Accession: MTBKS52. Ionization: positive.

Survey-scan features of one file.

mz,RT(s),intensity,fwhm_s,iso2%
241.889,326,9.1e0,6,-
114.975,326,1.8e1,4,-
156.968,327,1.4e1,5,-
117.936,327,7.1e0,5,-
115.965,327,1.7e1,4,-
641.200,327,1.0e1,4,-
102.034,327,6.9e0,4,-
112.518,328,5.1e0,8,-
179.073,328,7.1e0,4,-
159.966,329,1.3e1,4,-
201.006,329,1.2e1,3,-
113.016,329,5.1e0,4,-
520.241,329,5.1e0,3,-
963.259,330,1.9e1,4,-
114.968,331,8.1e0,6,-
714.215,331,1.9e1,3,-
772.235,331,1.2e1,3,-
469.042,332,4.1e0,2,-
137.966,332,3.0e0,6,-
588.088,332,7.1e0,4,-
802.224,333,3.2e1,4,-
715.199,333,2.8e1,4,-
111.988,333,1.8e1,3,-
100.509,333,1.2e1,3,-
741.197,333,7.1e0,5,-
199.992,333,6.1e0,6,-
666.206,334,1.1e1,2,-
433.247,334,2.1e1,5,-
271.193,335,1.3e1,4,-
241.885,335,7.1e0,3,-
102.010,335,5.1e0,3,-
143.963,335,1.2e1,4,-
112.959,335,1.1e1,5,-
156.967,336,6.1e0,4,-
140.996,337,8.8e0,5,-
145.928,338,1.5e1,5,-
867.265,338,1.1e1,5,-
149.957,338,6.1e0,6,-
111.982,339,1.4e1,7,-
184.988,339,1.1e1,3,-
102.092,339,1.0e1,10,-
551.155,339,6.9e0,5,-
182.984,340,2.0e1,7,-
159.966,340,1.3e1,13,-
112.962,341,1.0e1,4,-
209.083,341,1.2e1,3,-
169.977,342,1.6e1,4,-
158.006,342,1.5e1,4,-
100.510,342,1.4e1,5,-
711.196,343,1.2e1,3,-
236.952,343,6.1e0,4,-
100.507,346,1.1e1,3,-
111.518,346,7.2e0,3,-
158.001,347,1.1e1,4,-
236.177,348,8.1e0,6,-
341.144,348,5.1e0,3,-
177.050,348,5.9e0,6,-
111.981,349,2.0e1,9,-
110.523,349,4.1e0,4,-
154.996,350,2.3e1,3,-
158.005,351,1.3e1,5,-
165.027,351,1.1e1,4,-
776.204,351,4.8e0,8,-
158.005,352,1.3e1,5,-
102.014,352,8.1e0,2,-
111.516,352,8.1e0,3,-
139.040,353,3.6e1,3,-
131.970,353,4.1e0,5,-
155.973,353,3.6e0,3,-
121.031,354,2.3e1,6,-
208.949,355,5.1e0,2,-
101.010,355,5.1e0,6,-
358.139,355,2.3e1,3,-
115.966,356,1.7e1,12,-
241.880,356,1.3e1,4,-
112.016,357,2.9e1,32,-
130.007,357,1.4e1,5,-
1048.189,357,4.1e0,4,-
154.990,357,1.8e1,5,-
139.989,358,1.5e1,5,-
745.196,358,7.6e0,5,-
199.983,358,7.3e0,5,-
142.963,358,6.6e0,4,-
182.983,359,1.6e1,6,-
139.983,360,1.4e1,5,-
145.928,360,1.2e1,5,-
159.963,361,1.3e1,7,-
1463.328,361,5.1e0,4,-
822.325,361,4.1e0,6,-
169.976,361,1.6e1,6,-
143.961,361,1.3e1,7,-
111.523,361,7.1e0,4,-
145.928,362,1.2e1,5,-
236.943,362,7.1e0,7,-
158.002,362,1.7e1,6,-
114.970,362,1.0e1,3,-
130.008,363,7.1e0,4,-
659.199,364,3.3e1,7,-
112.956,364,1.2e1,4,-
141.001,364,8.1e0,4,-
